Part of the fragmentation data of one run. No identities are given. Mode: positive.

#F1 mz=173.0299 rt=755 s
#mz	INTENSITY
122.0195	999
150.0142	903
99.0037	476
132.0037	197
97.0080	119
173.0302	117
80.9932	92
78.9976	90
60.9871	82
145.0352	81
104.0090	61
90.9037	59
149.9404	32

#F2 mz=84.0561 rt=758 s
#mz	INTENSITY
84.0562	999
56.0502	799
67.8883	29
65.0087	27
58.9608	27

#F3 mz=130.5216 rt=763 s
#mz	INTENSITY
85.0074	999
67.9355	560
126.9721	380
108.0231	263
113.9640	244
76.0022	201
87.0045	198
77.9993	128
93.0370	81
87.0158	66
56.9655	62
68.9357	61
68.9434	56
75.0266	51
94.0126	49
90.0049	45
127.9804	42

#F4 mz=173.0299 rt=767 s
#mz	INTENSITY
122.0194	999
150.0142	795
99.0037	488
132.0036	187
97.0080	155
173.0301	140
145.0351	96
78.9976	88
60.9871	74
80.9932	64
90.9036	46
104.0089	46
100.0247	26
149.9404	24

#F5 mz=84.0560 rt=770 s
#mz	INTENSITY
84.0561	999
56.0501	743
56.0110	38
57.0341	36
82.1130	33

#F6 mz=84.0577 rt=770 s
#mz	INTENSITY
84.0561	999
56.0502	744

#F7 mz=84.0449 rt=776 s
#mz	INTENSITY
84.0449	999
56.0501	185

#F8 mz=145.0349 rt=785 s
#mz	INTENSITY
122.0194	999
121.9663	485
62.9297	483
97.0080	344
78.9976	184
60.9871	122
145.0351	117
93.0370	53
103.9558	42
120.0239	38
99.0037	32
75.0266	31
104.0089	21

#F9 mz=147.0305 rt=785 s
#mz	INTENSITY
124.0151	999
123.9645	216
97.0080	203
64.9279	190
147.0308	187
78.9976	134
142.0254	111
60.9871	89
122.0195	49
99.0035	35
56.0582	28
83.0690	23
120.0237	22
55.0548	22

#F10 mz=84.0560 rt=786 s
#mz	INTENSITY
84.0562	999
56.0502	818
69.1010	39
57.0482	30

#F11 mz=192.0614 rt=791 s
#mz	INTENSITY
128.0194	999
100.0247	453
105.0036	315
86.9932	297
68.9828	234
151.0352	205
146.0297	166
118.0351	136
82.0143	118
110.0090	102
68.9527	66
68.9433	51
123.0405	50
123.0140	36
151.1116	34

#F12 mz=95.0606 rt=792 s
#mz	INTENSITY
72.0285	999
63.0232	199
81.0336	38
84.0118	28

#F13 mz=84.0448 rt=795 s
#mz	INTENSITY
84.0449	999
56.0502	194
67.0298	10

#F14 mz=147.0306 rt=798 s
#mz	INTENSITY
124.0151	999
123.9645	207
97.0080	207
64.9279	199
147.0308	145
78.9975	105
142.0254	95
60.9871	83
122.0194	33
56.0582	31
120.0238	29
99.0037	28
55.0548	23

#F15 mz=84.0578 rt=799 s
#mz	INTENSITY
56.0501	999
84.0561	933
57.0342	39
58.9650	30
77.0253	28

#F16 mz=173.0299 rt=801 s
#mz	INTENSITY
122.0194	999
150.0142	837
99.0037	470
132.0037	177
97.0080	137
173.0301	131
145.0352	98
78.9976	85
80.9932	65
60.9871	64
104.0090	43
90.9037	39

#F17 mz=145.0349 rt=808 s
#mz	INTENSITY
122.0194	999
121.9663	668
62.9297	579
97.0080	351
78.9976	186
145.0350	158
60.9871	105
93.0369	82
103.9559	60
120.0238	51
99.0036	37
75.0267	32
117.0575	29
104.0091	27
140.0298	22
105.0702	22

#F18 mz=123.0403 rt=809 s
#mz	INTENSITY
56.9655	999
79.0184	815
100.0247	280
70.0132	191
118.0352	94
88.0237	64
68.0122	47
81.0704	41
102.0343	41
82.0144	40
58.9616	35
82.0228	34
79.0549	33
67.0549	32
80.0166	30
96.0563	28
59.0070	28
80.0502	28
91.0280	27
123.0405	27
94.9268	25
96.0448	21
97.0659	21

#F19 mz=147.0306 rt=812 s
#mz	INTENSITY
124.0151	999
64.9279	252
123.9645	250
97.0080	196
147.0308	185
78.9975	112
142.0254	103
60.9871	95
122.0194	52
119.0858	35
56.0582	33
105.9541	32
55.0548	29
99.0036	28
83.0691	21
120.0238	21
61.0113	20

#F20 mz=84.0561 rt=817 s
#mz	INTENSITY
56.0501	999
84.0561	898

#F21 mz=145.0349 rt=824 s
#mz	INTENSITY
122.0194	999
121.9663	946
62.9297	831
97.0080	326
145.0351	171
78.9975	154
60.9871	108
93.0370	91
103.9558	76
75.0267	61
99.0037	48
120.0237	46
104.0090	26
105.0705	21

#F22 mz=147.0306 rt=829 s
#mz	INTENSITY
124.0151	999
123.9645	357
64.9279	354
97.0081	220
147.0310	190
78.9976	137
142.0254	127
60.9871	110
56.0583	69
122.0192	61
61.0113	54
55.0549	49
105.9542	32
120.0238	30
65.0062	27
99.0037	27
91.0548	25

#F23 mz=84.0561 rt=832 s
#mz	INTENSITY
84.0561	999
56.0502	983
51.9026	40
55.0854	36

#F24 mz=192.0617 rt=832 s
#mz	INTENSITY
128.0194	999
100.0247	509
105.0036	364
86.9932	311
151.0353	208
146.0298	170
68.9827	152
82.0142	134
118.0351	122
110.0090	109
68.9433	77
123.0407	45
123.9645	35
123.0141	31
68.9527	30
141.9590	27

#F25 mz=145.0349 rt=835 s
#mz	INTENSITY
62.9297	999
121.9663	975
122.0194	781
97.0080	329
78.9975	120
145.0351	110
93.0370	100
103.9558	93
75.0266	86
60.9871	79
120.0239	22

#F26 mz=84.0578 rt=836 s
#mz	INTENSITY
56.0501	999
84.0561	937
57.0340	33
59.0593	31
81.9052	30
60.0322	29

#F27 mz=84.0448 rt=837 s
#mz	INTENSITY
84.0449	999
56.0501	205
81.1010	7
57.0693	6

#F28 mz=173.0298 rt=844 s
#mz	INTENSITY
122.0194	999
150.0142	758
99.0037	461
132.0037	174
173.0302	152
97.0080	143
145.0352	113
78.9976	80
80.9932	71
60.9871	69
90.9037	60
104.0090	47
149.9404	28
131.0856	23

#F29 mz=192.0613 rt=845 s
#mz	INTENSITY
128.0194	999
100.0247	453
86.9932	373
105.0036	330
151.0352	282
68.9828	240
82.0143	190
146.0297	158
110.0090	127
118.0350	120
68.9433	62
123.0406	62
68.9528	44
123.0141	40
123.9646	31
169.0458	26
119.0493	21

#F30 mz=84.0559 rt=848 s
#mz	INTENSITY
56.0501	999
84.0562	814
54.9771	27

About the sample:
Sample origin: Arabidopsis thaliana
Instrument: Q Exactive
Study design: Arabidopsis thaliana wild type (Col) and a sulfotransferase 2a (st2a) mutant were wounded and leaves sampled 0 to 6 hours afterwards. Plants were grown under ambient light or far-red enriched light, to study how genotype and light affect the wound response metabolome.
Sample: genotype: sulfotransferase 2a mutant; treatment: wounding; setting: ambient light; method: C18 reverse phase, positive ESI, Q Exactive; time: 3 h after wounding; material: leaves; extract: methanol-water (1:1)
Dataset: Athaliana WT mutant 0-6h positive mode
